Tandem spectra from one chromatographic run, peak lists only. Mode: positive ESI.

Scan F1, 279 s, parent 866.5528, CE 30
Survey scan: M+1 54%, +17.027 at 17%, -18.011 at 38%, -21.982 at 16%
- abundant [>30%]: 184.0731
- less abundant [10-30%]: 683.4636
- low abundance [<10%]: 185.0780

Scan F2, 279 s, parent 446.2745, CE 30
- abundant [>30%]: 88.1121
- less abundant [10-30%]: 70.0216 138.1205 321.7183

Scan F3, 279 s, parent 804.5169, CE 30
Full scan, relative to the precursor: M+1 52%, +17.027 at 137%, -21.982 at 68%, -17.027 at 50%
- abundant [>30%]: 184.0731
- low abundance [<10%]: 86.0963 185.0765

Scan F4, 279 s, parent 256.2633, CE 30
- abundant [>30%]: 256.2627
- less abundant [10-30%]: 181.8099

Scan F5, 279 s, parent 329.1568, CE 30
- abundant [>30%]: 84.2269 86.4680 107.7437

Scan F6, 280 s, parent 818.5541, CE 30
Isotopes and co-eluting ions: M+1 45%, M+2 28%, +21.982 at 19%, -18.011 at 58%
- abundant [>30%]: 184.0732
- low abundance [<10%]: 86.0962

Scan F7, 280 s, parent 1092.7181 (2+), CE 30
- abundant [>30%]: 184.1693 1092.7296
- less abundant [10-30%]: 166.1588 202.1073 285.1803 302.1967 385.2700 467.3539 901.0862 901.5829 942.1235 942.6236 943.1198 1043.1709 1718.0895 1719.0746 2002.2313
- low abundance [<10%]: 485.2856 668.4431 800.5345 801.0338 2001.2926

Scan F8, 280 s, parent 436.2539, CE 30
- abundant [>30%]: 149.0230
- less abundant [10-30%]: 71.0854 167.0338
- low abundance [<10%]: 67.9716 161.9129 258.9633 271.9390 277.0533

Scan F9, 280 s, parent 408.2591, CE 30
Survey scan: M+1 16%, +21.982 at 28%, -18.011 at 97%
- abundant [>30%]: 101.0596 123.0798 123.1158 133.0864 146.9807 195.1227 295.7547

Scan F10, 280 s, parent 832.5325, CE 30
- abundant [>30%]: 184.0732

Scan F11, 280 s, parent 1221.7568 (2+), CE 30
- abundant [>30%]: 216.1230 1221.7577
- less abundant [10-30%]: 184.1698 202.1077 284.1855 285.1812 286.1853 298.2019 313.3094 367.2595 385.2692 485.2864 499.3050 668.4515 1051.6730 1223.2681 1840.4945
- low abundance [<10%]: 183.5488

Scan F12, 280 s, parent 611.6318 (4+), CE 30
- abundant [>30%]: 202.1066 216.1235 220.9597 234.6764 322.1759 335.1124 428.2325 533.5251 611.6282 2156.5801

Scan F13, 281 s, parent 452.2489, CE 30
- abundant [>30%]: 89.0593 143.1624 144.8257 178.9803 283.2367 358.8439 383.2289

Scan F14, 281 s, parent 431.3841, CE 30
- abundant [>30%]: 59.0604 88.1120 119.0852 159.0646 192.8844

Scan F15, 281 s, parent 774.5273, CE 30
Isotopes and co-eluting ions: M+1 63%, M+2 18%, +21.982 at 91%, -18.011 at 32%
- abundant [>30%]: 184.0731
- low abundance [<10%]: 86.0964

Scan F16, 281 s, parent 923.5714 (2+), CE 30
- abundant [>30%]: 216.1228 923.5715
- less abundant [10-30%]: 166.1587 184.0733 202.1069 284.1862 285.1813 298.2004 391.7445 485.2807 499.3017 533.3329 533.8357 675.4190 715.9614 716.4641 816.5099 982.5870 1265.7527 1266.7546 1548.9420 1549.9310

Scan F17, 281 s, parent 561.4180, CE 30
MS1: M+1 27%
- abundant [>30%]: 88.1118
- low abundance [<10%]: 63.2562 65.2685 98.0679 175.4703

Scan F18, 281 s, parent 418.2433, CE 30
- abundant [>30%]: 88.1123 163.1889 271.7002 306.1259 322.6514 362.1890 389.1144

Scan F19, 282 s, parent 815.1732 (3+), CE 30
- abundant [>30%]: 184.0731
- less abundant [10-30%]: 815.1740
- low abundance [<10%]: 185.0765 202.1087 216.1237 285.1822

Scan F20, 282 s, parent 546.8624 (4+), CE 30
- abundant [>30%]: 202.1069 284.6834 334.7277 546.8649
- less abundant [10-30%]: 159.4684 192.6662 209.0221 248.8975 285.1837 335.2316 434.1770 455.7508 585.3777 1523.4490

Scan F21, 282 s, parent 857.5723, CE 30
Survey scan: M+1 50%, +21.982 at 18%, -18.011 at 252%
- abundant [>30%]: 184.0731
- low abundance [<10%]: 124.9998 185.0763

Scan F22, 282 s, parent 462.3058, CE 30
- abundant [>30%]: 81.1072 88.1122 97.0646 102.1275 114.9251 115.1251 123.1169 143.0946 157.1720 200.9871 202.1083

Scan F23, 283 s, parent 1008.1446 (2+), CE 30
- abundant [>30%]: 184.1693 216.1228 1008.1463
- less abundant [10-30%]: 166.1588 202.1074 284.1862 285.1811 298.2009 367.2581 385.2699 485.2852 499.3033 759.5010 857.5493 858.0497 901.5819
- low abundance [<10%]: 568.3608 801.0407 816.5138 817.0172 1719.0857 1833.1207

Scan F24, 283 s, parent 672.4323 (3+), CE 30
- abundant [>30%]: 216.1227 672.4329
- less abundant [10-30%]: 184.1693 202.1078 284.1841 284.6834 285.1814 325.7214 375.7692 391.7423 426.2712 476.3169 476.8186 485.2863 533.3321 601.0558 601.3936 768.4632 859.5594 860.0457 868.5526 982.5787

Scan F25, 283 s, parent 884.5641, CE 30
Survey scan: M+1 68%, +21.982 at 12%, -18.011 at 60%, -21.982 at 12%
- abundant [>30%]: 184.0731
- less abundant [10-30%]: 119.0854 689.2421 767.2902 807.3208
- low abundance [<10%]: 571.1678 649.2117 729.2744

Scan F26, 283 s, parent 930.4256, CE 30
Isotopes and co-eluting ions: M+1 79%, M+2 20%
- abundant [>30%]: 119.0856 184.0728 767.2875 807.3202 885.3616
- less abundant [10-30%]: 100.1067 649.2131 689.2438 886.3790

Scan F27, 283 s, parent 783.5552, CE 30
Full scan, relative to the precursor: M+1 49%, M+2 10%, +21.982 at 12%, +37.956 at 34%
- abundant [>30%]: 184.0731
- less abundant [10-30%]: 337.2534 462.2666
- low abundance [<10%]: 185.0769

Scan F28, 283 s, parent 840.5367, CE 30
- abundant [>30%]: 184.0732
- less abundant [10-30%]: 657.4489
- low abundance [<10%]: 185.0764

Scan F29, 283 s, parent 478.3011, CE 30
- abundant [>30%]: 88.1119
- low abundance [<10%]: 121.1187 210.0593 216.1009 272.9980

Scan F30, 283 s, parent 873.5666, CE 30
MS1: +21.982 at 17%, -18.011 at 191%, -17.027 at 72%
- abundant [>30%]: 184.0731
- low abundance [<10%]: 185.0760 691.4548 815.4497

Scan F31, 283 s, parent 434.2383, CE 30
- abundant [>30%]: 59.0603 74.0966 88.1119 97.0647 168.9496 408.8035 422.1280

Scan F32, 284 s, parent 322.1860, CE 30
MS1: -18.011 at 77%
- abundant [>30%]: 59.1301 80.2980 160.7492

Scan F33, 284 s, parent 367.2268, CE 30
- abundant [>30%]: 51.1253 80.6433 82.3769 87.3067 102.1462 123.0413 146.3206 325.3610

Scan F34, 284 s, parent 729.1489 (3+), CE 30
- abundant [>30%]: 184.0732 184.1696 729.1487
- less abundant [10-30%]: 202.1069 375.7661 476.3172 476.8158 617.9058 628.4196 628.7526 695.7887 868.5512 1151.7283
- low abundance [<10%]: 285.1793 325.7238 334.7293 485.2837 517.3571 517.8564 618.4062 768.4682 1152.7238

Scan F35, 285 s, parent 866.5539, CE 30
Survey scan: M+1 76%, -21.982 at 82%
- abundant [>30%]: 184.0732
- low abundance [<10%]: 683.4691 807.4691 866.5456

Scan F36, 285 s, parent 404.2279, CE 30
- abundant [>30%]: 88.1120 97.9798 99.0434 123.1171 145.9622 216.1223

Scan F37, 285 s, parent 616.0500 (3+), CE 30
- abundant [>30%]: 202.1071 216.1230 616.0483
- less abundant [10-30%]: 284.1858 284.6826 285.1830 325.7222 391.7454 392.2450 485.2897 533.3343 544.6813 545.0097 545.3477 699.4044 774.9780 775.9807 982.5950
- low abundance [<10%]: 291.1945 477.9771 768.4630 983.5927

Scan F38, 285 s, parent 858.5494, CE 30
- abundant [>30%]: 184.0732
- low abundance [<10%]: 675.4564

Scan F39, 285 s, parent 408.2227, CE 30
- abundant [>30%]: 97.0643 123.1174 161.9389 194.9236 232.1035 365.7634 390.3058

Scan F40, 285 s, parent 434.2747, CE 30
- abundant [>30%]: 59.0603 88.1118 184.0741 227.1014

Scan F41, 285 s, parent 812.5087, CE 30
- abundant [>30%]: 184.0732
- low abundance [<10%]: 86.0965

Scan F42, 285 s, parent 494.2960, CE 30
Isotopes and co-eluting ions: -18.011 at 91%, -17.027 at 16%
- abundant [>30%]: 59.0601 75.0354 102.1272 122.0037 384.9429

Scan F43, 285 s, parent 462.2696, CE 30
- abundant [>30%]: 84.0808 88.1123 99.0440 102.1274 116.9069 123.1171 143.0935 202.1079 216.1219 266.8395

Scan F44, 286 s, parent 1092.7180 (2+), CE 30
- abundant [>30%]: 184.1694 1092.7284
- less abundant [10-30%]: 166.1585 202.1072 285.1810 302.1968 385.2692 467.3499 759.4949 759.9917 801.0399 901.5823 942.1224 942.6270 943.1242 1043.1724 1718.1189 1719.1028 2002.2754
- low abundance [<10%]: 800.5309 901.0853 1435.8956

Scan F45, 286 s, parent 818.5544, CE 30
- abundant [>30%]: 184.0732
- low abundance [<10%]: 86.0963

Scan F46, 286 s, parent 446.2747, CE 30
- abundant [>30%]: 59.0816 75.1063 88.1120 99.0435 102.1273 116.9489

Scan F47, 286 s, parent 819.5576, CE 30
- abundant [>30%]: 184.0732
- less abundant [10-30%]: 185.0767
- low abundance [<10%]: 86.0963

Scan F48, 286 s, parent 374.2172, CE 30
- abundant [>30%]: 60.0810 78.9436 88.1119 142.8311

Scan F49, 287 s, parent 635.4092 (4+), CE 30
- abundant [>30%]: 184.0728 202.1079 216.1232 312.7153 635.4088
- less abundant [10-30%]: 267.0555 284.1866 284.6834 285.1861 313.2160 325.7246 341.2433 454.3049 485.2848 491.9882 492.3271 541.3416 581.8820 982.5945 1788.6873 2138.6648 2324.6079

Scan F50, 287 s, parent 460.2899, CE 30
- abundant [>30%]: 59.0603 88.1120 119.0856 135.0802 233.8970
- less abundant [10-30%]: 141.8919

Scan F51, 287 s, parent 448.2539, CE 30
- abundant [>30%]: 88.1119
- less abundant [10-30%]: 65.0131 81.0472 112.9541 148.0331 151.0761

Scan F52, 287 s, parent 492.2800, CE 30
- abundant [>30%]: 59.0603 88.1118 102.1275
- less abundant [10-30%]: 55.6110 60.5970 74.1661

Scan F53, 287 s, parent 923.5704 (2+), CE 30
- abundant [>30%]: 216.1227 923.5717
- less abundant [10-30%]: 166.1589 202.1070 285.1813 298.2011 391.7434 485.2847 499.3012 533.3323 581.3801 674.9208 675.4221 782.4773 816.5112 817.0138 982.5838 1265.7570 1548.9432 1549.9482
- low abundance [<10%]: 284.1858 715.9608

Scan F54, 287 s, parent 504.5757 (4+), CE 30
- abundant [>30%]: 184.1683 202.1077 216.1234 284.1852 284.6841 285.1831 325.7198 334.7287 412.2719 412.6068 450.6172 451.0453 451.2942 479.8087 480.0522 485.2860 504.5800 513.9598 573.3666 576.3733 585.3749 633.3827

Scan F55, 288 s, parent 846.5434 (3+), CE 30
- abundant [>30%]: 184.0731
- less abundant [10-30%]: 846.5492
- low abundance [<10%]: 185.0763 202.1074 216.1220 285.1831 312.7150 485.2862 775.8417

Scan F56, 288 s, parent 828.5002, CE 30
- abundant [>30%]: 184.0731
- low abundance [<10%]: 185.0769 339.2896

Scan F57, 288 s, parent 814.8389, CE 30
- abundant [>30%]: 184.0731
- low abundance [<10%]: 86.0963 123.1166 184.1699 185.0763 202.1064 216.1230 285.1813

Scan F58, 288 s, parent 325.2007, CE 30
- abundant [>30%]: 64.0705 69.0705 79.0111 123.0794 226.9969 297.9670

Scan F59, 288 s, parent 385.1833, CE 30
- abundant [>30%]: 97.0648 109.0640 123.0417 167.1124 184.0725 196.9845 350.1481

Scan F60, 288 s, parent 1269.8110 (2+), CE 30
- abundant [>30%]: 1269.8146
- less abundant [10-30%]: 202.1079 216.1232 285.1813 298.2031 423.3242 485.2866
- low abundance [<10%]: 284.1844 341.2419 367.2578 541.3478 624.4268 637.4360 706.5035 768.4620 864.5588 907.5989 1062.2192 1141.2290 1203.2720 1833.1071 2241.4399

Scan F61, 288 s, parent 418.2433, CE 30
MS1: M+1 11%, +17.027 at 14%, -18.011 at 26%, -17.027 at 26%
- abundant [>30%]: 59.0603 78.4725 85.2478 88.1120 96.0902 109.2370 116.4011 120.7532 125.2539 150.3606

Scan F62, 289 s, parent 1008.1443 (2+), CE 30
- abundant [>30%]: 184.1693 216.1227 285.1808 1008.1454
- less abundant [10-30%]: 166.1588 202.1071 284.1851 298.2010 367.2592 385.2696 485.2853 499.3009 568.3616 801.0343 858.0513 901.0853 901.5840
- low abundance [<10%]: 759.9948 768.4633 800.5347 1434.9081 1719.0850

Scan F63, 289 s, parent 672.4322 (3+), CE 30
- abundant [>30%]: 202.1074 216.1228 476.3152 601.3934 672.4335
- less abundant [10-30%]: 166.1592 184.1698 284.1864 284.6832 285.1833 325.7218 334.7285 375.7681 426.2711 476.8209 485.2862 533.3329 534.3506 601.0577 601.7289 768.4614 868.5498

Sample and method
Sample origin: Caenorhabditis elegans
Mass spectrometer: Thermo Orbitrap ID-X Tribrid
Medium: NGM plates with OP50, 51 mM NaCl
Material: whole worms (day 1 adults)
Genotype: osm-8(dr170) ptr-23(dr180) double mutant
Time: day 1 adult
Method: positive mode lipidomics, C18
Run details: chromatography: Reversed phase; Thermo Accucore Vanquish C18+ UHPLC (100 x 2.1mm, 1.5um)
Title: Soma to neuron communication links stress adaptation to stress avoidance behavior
